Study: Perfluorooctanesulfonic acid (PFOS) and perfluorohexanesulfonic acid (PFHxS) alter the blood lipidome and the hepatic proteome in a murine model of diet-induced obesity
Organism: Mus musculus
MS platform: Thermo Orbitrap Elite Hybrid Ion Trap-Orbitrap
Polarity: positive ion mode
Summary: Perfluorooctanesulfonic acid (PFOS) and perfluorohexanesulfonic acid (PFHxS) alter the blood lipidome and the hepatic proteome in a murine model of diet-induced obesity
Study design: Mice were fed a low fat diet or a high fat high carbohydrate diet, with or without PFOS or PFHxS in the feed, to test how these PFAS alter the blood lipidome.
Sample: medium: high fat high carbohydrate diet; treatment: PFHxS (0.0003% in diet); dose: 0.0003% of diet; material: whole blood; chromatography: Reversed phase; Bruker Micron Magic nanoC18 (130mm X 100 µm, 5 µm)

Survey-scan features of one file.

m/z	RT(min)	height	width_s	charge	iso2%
998.288	2.95	9.9e4	29	1	81
924.269	2.95	6.2e4	29	1	69
462.147	3.09	3.9e4	28	1	19
963.251	3.30	5.6e4	32	1	80
889.232	3.30	3.4e4	32	1	60
963.251	4.06	8.0e4	30	1	74
889.233	4.06	4.5e4	31	1	68
924.270	4.25	4.3e4	32	1	63
998.288	4.29	7.5e4	30	1	78
963.251	5.05	5.8e4	18	1	82
889.232	5.05	3.3e4	18	1	56
1000.287	5.05	3.0e4	21	-	-
998.288	5.27	3.6e4	12	1	-
477.231	19.27	2.8e4	14	1	4
521.257	20.07	4.7e4	13	1	4
516.301	20.07	3.4e4	13	1	4
499.275	20.07	3.4e4	16	1	4
476.307	20.20	3.2e4	11	1	-
560.328	20.78	9.2e4	13	1	4
543.301	20.78	8.3e4	11	1	5
565.283	20.78	8.1e4	12	1	4
520.333	20.89	4.5e4	10	1	5
503.306	20.91	3.2e4	12	1	4
525.288	20.91	3.2e4	10	1	5
604.354	21.44	1.4e5	15	1	5
587.327	21.44	1.1e5	12	1	5
609.309	21.44	9.0e4	15	1	5
564.359	21.58	6.4e4	12	1	4
547.332	21.58	4.1e4	12	1	4
569.314	21.58	3.0e4	12	1	5
519.139	21.95	8.7e4	1801	1	20
447.117	21.95	5.0e4	1652	1	8
648.380	22.02	1.7e5	17	1	7
631.353	22.02	1.1e5	17	1	6
653.335	22.02	8.5e4	17	1	6
446.120	22.02	8.2e4	1132	1	11
462.147	22.07	4.3e4	1351	1	-
608.385	22.14	6.4e4	12	1	5
591.359	22.14	3.5e4	12	1	5
692.406	22.52	1.0e5	11	1	7
675.380	22.52	4.5e4	11	1	8
697.361	22.52	3.8e4	11	1	7
652.411	22.64	3.9e4	11	1	6
736.432	23.01	6.3e4	13	1	8
501.291	23.84	3.4e4	21	2	-
509.804	23.84	2.8e4	19	2	-
523.304	24.16	6.7e4	22	2	-
531.817	24.16	5.1e4	22	2	-
542.808	24.16	3.1e4	22	2	-
534.295	24.16	2.8e4	22	2	-
545.286	24.21	2.8e4	22	2	-
545.317	24.43	8.9e4	22	2	-
553.830	24.43	6.8e4	18	2	-
556.308	24.43	3.4e4	22	2	-
567.299	24.43	3.0e4	27	2	-
564.821	24.50	3.6e4	22	2	-
567.330	24.73	1.2e5	19	2	-
578.321	24.73	4.4e4	19	2	-
575.843	24.77	8.3e4	19	2	-
586.834	24.77	4.2e4	23	2	-
584.357	24.77	3.7e4	19	2	-
589.312	24.77	3.3e4	25	2	-
589.343	25.04	1.3e5	19	2	-
597.856	25.04	8.7e4	21	2	-
600.334	25.04	5.4e4	21	2	-
608.847	25.04	5.0e4	21	2	-
606.370	25.04	3.7e4	19	2	-
611.325	25.04	3.6e4	21	2	-
611.356	25.28	1.4e5	16	2	-
619.870	25.28	8.3e4	18	2	-
622.347	25.28	4.7e4	16	2	-
630.860	25.28	4.1e4	18	2	-
633.338	25.28	2.7e4	20	2	-
628.383	25.34	2.9e4	20	2	-
633.369	25.53	1.1e5	16	2	-
641.883	25.53	7.8e4	16	2	-
644.360	25.53	3.8e4	16	2	-
650.396	25.53	3.1e4	16	2	-
652.873	25.55	3.8e4	16	2	-
655.382	25.78	8.1e4	16	2	-
663.896	25.78	5.5e4	16	2	-
674.887	25.78	3.0e4	16	2	-
677.395	26.00	5.0e4	16	2	-
685.909	26.00	3.3e4	16	2	-
431.087	27.78	5.1e4	40	1	2
413.077	27.84	3.7e4	20	1	2
523.113	30.05	4.4e4	13	1	5
537.165	32.38	2.9e4	806	-	-
559.131	32.45	8.3e4	10	1	24
560.131	32.65	3.9e4	11	-	-
560.132	32.85	5.7e4	9	-	-
561.128	32.85	3.1e4	9	-	-
536.165	33.06	7.7e4	890	-	-
467.102	33.26	6.1e4	543	1	-
393.298	33.73	7.2e4	72	1	-
359.028	33.83	1.1e5	107	-	-
415.052	33.83	5.8e4	22	1	12
398.241	34.08	3.0e5	47	-	-
463.130	34.23	2.9e4	45	1	16
610.183	34.50	2.1e5	93	1	28
554.176	34.50	1.2e5	149	-	-
487.110	34.57	1.3e5	130	-	-
415.051	34.63	4.6e4	14	1	-
377.263	34.67	1.8e5	77	-	-
555.176	34.67	4.2e4	149	-	-
377.262	34.82	1.9e5	8	-	-
427.186	34.84	4.2e5	26	1	2
405.204	34.84	3.4e5	42	1	1
415.051	35.10	5.4e4	11	1	11
355.262	35.21	5.0e4	10	1	-
425.157	35.36	3.5e4	10	1	-
427.192	35.41	2.9e4	10	-	-
399.245	35.45	1.1e5	91	-	-
409.163	35.50	9.9e4	10	1	-
562.128	35.54	6.6e4	97	-	-
387.155	35.64	2.6e4	17	1	-
376.259	36.05	5.7e6	14	1	3
398.241	36.05	2.5e6	14	1	2
393.286	36.05	9.0e4	11	1	1
616.176	36.13	1.7e5	13	1	5
554.176	36.24	7.1e4	27	1	18
411.122	36.45	2.7e4	14	1	-
387.193	36.56	1.7e6	15	1	2
409.176	36.56	1.5e6	15	1	-
453.173	36.71	6.9e4	16	1	-
437.193	36.76	1.7e5	12	1	-
415.211	36.76	7.3e4	12	1	-
369.352	36.85	2.7e5	77	1	2
413.074	36.85	1.5e5	41	1	10
559.131	36.92	9.4e5	85	1	32
554.176	36.92	8.3e4	23	1	19
381.261	36.98	2.9e4	16	1	-
539.210	37.09	6.9e5	16	1	4
534.255	37.09	1.4e5	13	1	3
517.228	37.09	7.9e4	13	1	-
359.239	37.19	1.1e5	13	1	-
427.118	37.19	4.0e4	13	1	-
734.568	37.19	3.4e4	110	1	-
489.070	37.19	3.2e4	33	1	11
599.266	37.19	2.6e4	13	-	-
625.246	37.63	1.3e5	10	1	4
620.290	37.63	3.6e4	10	1	-
603.264	37.63	2.7e4	10	1	-
485.113	38.48	9.5e5	181	1	25
487.093	38.48	1.7e5	14	1	15
487.093	39.00	1.9e5	13	1	13
421.233	39.16	2.6e4	12	-	-
399.251	39.18	2.9e4	12	1	-
411.094	39.45	2.4e6	12	1	18
760.584	39.45	1.0e5	92	1	11
389.112	39.45	7.8e4	12	1	16
758.568	39.45	6.7e4	194	1	-
418.995	39.45	5.9e4	41	1	18
402.982	39.45	3.9e4	116	-	-
741.194	39.45	3.8e4	12	1	39
810.599	39.45	3.6e4	62	1	14
594.158	39.80	9.8e4	12	1	-
615.138	39.80	7.2e4	75	-	-
610.184	40.23	8.6e5	53	1	38
503.107	40.23	3.8e5	18	1	18
577.126	40.23	3.1e5	18	1	27
489.055	40.23	3.0e5	57	1	19
400.985	40.23	2.2e5	117	1	-
359.028	40.23	2.0e5	26	1	14
633.149	40.23	1.1e5	18	1	23
561.111	40.23	1.1e5	32	1	19
469.081	40.23	9.2e4	42	1	17
475.003	40.23	7.9e4	110	1	-
418.996	40.23	5.4e4	18	1	-
563.074	40.23	4.8e4	26	1	28
544.339	40.23	3.1e4	38	-	-
367.992	40.23	3.1e4	18	1	15
924.268	40.23	3.0e4	18	1	70
616.139	40.23	3.0e4	89	1	-
549.021	40.23	2.7e4	81	1	28
352.340	40.30	2.8e5	79	1	-
369.352	40.30	7.6e4	73	1	2
593.157	40.89	2.6e5	30	1	30
463.130	40.89	7.1e4	15	1	15
519.138	40.89	6.3e4	54	-	-
815.212	40.89	3.7e4	23	1	58
741.193	40.89	3.1e4	20	1	40
1112.287	40.96	5.1e4	19	1	60
1038.269	40.96	3.0e4	19	1	-
487.110	41.13	1.1e5	12	-	-
559.131	41.31	5.4e5	26	1	22
519.138	41.31	1.4e5	30	1	20
577.126	41.51	2.2e5	18	1	21
504.108	41.51	2.1e5	28	-	-
505.104	41.51	1.0e5	28	-	-
353.344	41.51	6.0e4	28	1	3
760.584	41.51	3.3e4	30	1	12
593.157	41.58	1.5e5	18	1	30
369.352	41.58	6.5e4	30	1	4
637.304	41.72	7.1e4	22	1	5
469.313	41.98	5.4e4	12	1	-
369.352	42.30	7.4e4	32	-	-
559.131	42.63	1.0e6	19	1	23
373.099	42.63	8.8e5	19	-	-
358.067	42.63	7.8e5	41	1	1
519.138	42.63	2.0e5	19	1	17
359.063	42.63	1.5e5	27	1	2
374.097	42.63	1.1e5	19	1	3
375.095	42.63	3.2e4	23	1	-
965.249	42.96	2.2e5	97	-	-
963.250	43.03	2.8e5	123	-	-
415.037	43.10	1.0e6	117	-	-
352.340	43.10	7.7e5	104	1	-
505.105	43.10	3.2e5	29	-	-
369.352	43.10	2.6e5	37	1	2
565.566	43.10	1.3e5	29	-	-
543.099	43.10	7.6e4	24	1	18
760.584	43.10	5.0e4	37	1	12
579.104	43.10	3.0e4	40	-	-
709.147	43.17	5.1e4	33	1	38
447.100	43.17	3.5e4	40	1	18
469.081	43.23	8.6e4	20	1	15
633.149	43.39	8.4e5	61	1	31
521.117	43.79	5.1e4	43	1	23
565.566	43.86	1.1e5	57	1	-
639.627	43.86	6.5e4	51	1	8
1003.242	43.86	3.2e4	93	1	75
628.193	43.93	5.8e4	109	-	-
355.070	44.58	1.4e7	36	1	23
373.098	44.58	7.2e5	29	-	-
593.156	44.58	1.2e5	25	1	25
374.097	44.58	7.4e4	26	1	4
629.194	44.58	2.7e4	88	-	-
375.095	44.58	2.7e4	29	1	-
447.117	44.63	6.3e5	30	1	-
667.175	44.77	3.3e5	33	1	30
783.165	45.26	7.0e4	20	1	46
639.627	45.26	6.3e4	79	1	-
628.513	45.39	1.2e5	21	1	7
543.099	45.60	2.7e5	29	1	15
352.340	45.88	8.1e5	103	1	1
400.985	45.88	2.7e5	280	-	-
475.003	45.88	1.6e5	128	-	-
565.565	45.88	1.5e5	25	1	7
490.056	45.88	1.5e5	120	-	-
491.052	45.88	9.1e4	128	1	-
549.021	45.88	4.9e4	128	-	-
483.133	45.88	4.4e4	25	1	24
369.352	45.88	3.1e4	83	-	-
477.000	45.88	2.9e4	124	1	-
734.567	45.88	2.6e4	29	1	10
521.117	45.95	1.6e5	42	1	19
402.982	45.95	4.2e4	276	-	-
503.107	46.50	5.3e6	34	1	34
758.221	46.50	1.1e6	54	1	48
741.194	46.50	1.1e6	30	1	49
1038.269	46.50	6.4e5	30	1	52
763.175	46.50	4.9e5	38	1	42
889.231	46.50	4.8e5	34	1	66
519.138	46.50	4.1e5	30	1	16
651.144	46.50	3.7e5	42	1	29
963.249	46.50	2.9e5	34	1	80
725.162	46.50	2.9e5	30	1	38
577.125	46.50	2.3e5	34	1	26
929.223	46.50	2.2e5	33	1	65
1111.286	46.50	2.1e5	34	1	98
1077.260	46.50	2.1e5	38	1	86
855.204	46.50	1.7e5	50	1	46
781.185	46.50	1.2e5	50	1	43
1185.305	46.50	1.1e5	34	1	-
1003.241	46.50	1.1e5	38	1	69
507.100	46.50	9.1e4	30	1	-
663.452	46.50	8.7e4	34	1	10
1072.304	46.50	8.5e4	38	1	86
418.995	46.50	8.4e4	66	1	16
1042.264	46.50	8.0e4	34	1	16
924.267	46.50	8.0e4	33	1	63
839.173	46.50	7.1e4	38	1	56
1151.278	46.50	6.9e4	33	1	92
834.217	46.50	6.1e4	54	1	53
637.091	46.50	6.0e4	37	1	-
1259.324	46.50	5.3e4	34	-	-
579.104	46.50	4.7e4	30	1	26
873.199	46.50	4.5e4	37	1	64
998.286	46.50	4.4e4	33	1	83
1021.236	46.50	4.1e4	30	1	74
851.249	46.50	3.8e4	59	-	-
653.124	46.50	3.7e4	21	1	35
800.181	46.50	3.7e4	34	1	36
1225.297	46.50	3.6e4	33	1	-
1146.323	46.50	3.4e4	38	1	91
1263.322	46.50	3.3e4	34	-	-
686.186	46.50	2.9e4	34	-	-
760.583	46.57	6.3e4	21	1	-
537.534	46.57	4.1e4	21	1	-
393.297	46.57	3.6e4	17	1	-
734.568	46.57	3.3e4	21	-	-
527.159	46.57	3.2e4	25	1	25
417.039	46.57	2.7e4	42	-	-
617.118	46.64	2.4e5	42	1	25
381.297	46.71	3.7e4	21	1	-
613.163	47.05	2.7e4	21	-	-
429.089	47.33	1.4e7	191	1	30
373.098	47.33	4.4e5	46	1	-
433.082	47.33	2.0e5	187	1	4
463.130	47.33	5.9e4	41	1	18
374.097	47.33	5.0e4	41	-	-
445.120	47.41	4.7e6	41	1	25
707.168	47.41	3.6e6	41	1	49
359.028	47.41	1.5e6	41	1	16
667.176	47.41	1.1e6	37	1	37
702.213	47.41	9.3e5	41	1	33
651.144	47.41	7.6e5	25	1	31
685.186	47.41	1.7e5	21	1	40
449.113	47.41	5.2e4	41	1	-
382.044	47.41	5.1e4	37	-	-
373.103	47.41	4.6e4	46	1	-
723.141	47.41	3.6e4	41	1	-
362.024	47.41	2.9e4	41	-	-
858.203	47.54	4.2e4	91	1	-
663.453	48.03	4.9e5	41	1	8
855.205	48.03	1.8e5	95	1	53
930.224	48.03	1.7e5	86	-	-
764.573	48.03	1.6e5	45	1	16
537.535	48.03	1.4e5	54	1	-
850.250	48.03	9.2e4	91	-	-
565.566	48.03	7.2e4	70	1	-
932.222	48.03	6.5e4	86	-	-
505.089	48.03	6.1e4	66	1	-
852.248	48.03	4.4e4	95	1	-
685.434	48.03	4.1e4	54	1	11
649.667	48.03	3.5e4	54	1	-
684.202	48.03	3.2e4	75	1	-
639.628	48.17	1.7e5	45	1	8
401.341	48.17	8.0e4	24	1	-
369.352	48.17	4.7e4	66	1	-
543.136	48.17	4.5e4	41	1	25
607.390	48.17	4.4e4	54	1	-
595.584	48.17	2.7e4	29	1	-
889.232	48.30	8.1e5	66	1	67
929.224	48.30	2.1e5	86	-	-
760.584	48.30	1.4e5	62	-	-
931.222	48.30	1.3e5	86	-	-
924.268	48.30	1.2e5	74	1	63
998.287	48.30	9.1e4	66	1	-
851.250	48.30	6.9e4	95	-	-
758.569	48.30	5.1e4	62	-	-
842.172	48.30	4.4e4	66	-	-
729.141	48.30	3.1e4	62	-	-
933.221	48.30	3.1e4	86	-	-
857.184	48.43	1.3e5	28	1	55
1000.286	48.50	6.2e4	70	-	-
727.143	48.50	5.9e4	66	1	-
1148.323	48.50	4.1e4	74	-	-
1077.261	48.71	4.3e5	62	1	89
1072.305	48.71	2.7e5	62	1	90
1003.242	48.71	1.4e5	70	1	69
840.174	48.71	9.4e4	70	1	-
1151.279	48.71	7.0e4	58	1	-
1147.325	48.71	4.8e4	62	-	-
1146.324	48.71	4.1e4	70	-	-
1154.280	48.71	3.8e4	62	1	26
1225.298	48.71	3.4e4	62	-	-
1222.343	48.71	2.9e4	58	1	-
1149.324	48.71	2.8e4	62	-	-
356.071	49.05	3.9e6	52	-	-
357.067	49.05	2.2e6	52	-	-
373.098	49.05	5.0e5	60	-	-
358.066	49.05	3.0e5	44	-	-
369.122	49.05	5.4e4	67	1	-
374.097	49.10	5.3e4	98	-	-
503.108	49.24	1.7e7	125	1	35
415.037	49.24	3.5e6	121	1	19
520.139	49.24	9.1e5	113	-	-
521.135	49.24	4.8e5	113	-	-
507.101	49.24	3.7e5	71	1	4
650.178	49.24	5.3e4	36	1	37
358.071	49.24	3.6e4	71	-	-
432.068	49.24	3.6e4	121	-	-
595.136	49.31	8.8e5	25	1	25
617.118	49.31	6.4e5	32	1	25
612.163	49.31	3.8e5	25	1	28
537.535	49.31	1.3e5	71	-	-
373.080	49.31	1.2e5	98	1	17
565.566	49.31	4.8e4	75	-	-
489.092	49.31	3.6e4	75	1	28
649.667	49.31	2.7e4	75	-	-
373.104	49.38	4.7e4	48	-	-
369.352	49.38	3.9e4	79	-	-
352.340	49.45	9.1e5	44	1	2
417.039	49.52	5.5e4	35	-	-
489.056	49.58	5.1e5	98	1	21
531.407	49.58	3.8e5	94	1	-
418.033	49.58	1.0e5	125	-	-
418.995	49.65	1.7e5	75	1	19
727.144	49.65	8.6e4	75	1	52
654.124	49.65	7.2e4	66	-	-
538.538	49.65	4.6e4	71	-	-
623.040	49.65	4.3e4	87	-	-
713.091	49.65	3.2e4	66	1	46
534.970	49.65	3.0e4	79	1	-
577.126	49.72	8.6e5	87	1	24
563.074	49.72	3.7e5	98	1	28
1021.238	49.72	3.7e5	54	1	76
651.145	49.72	3.4e5	66	-	-
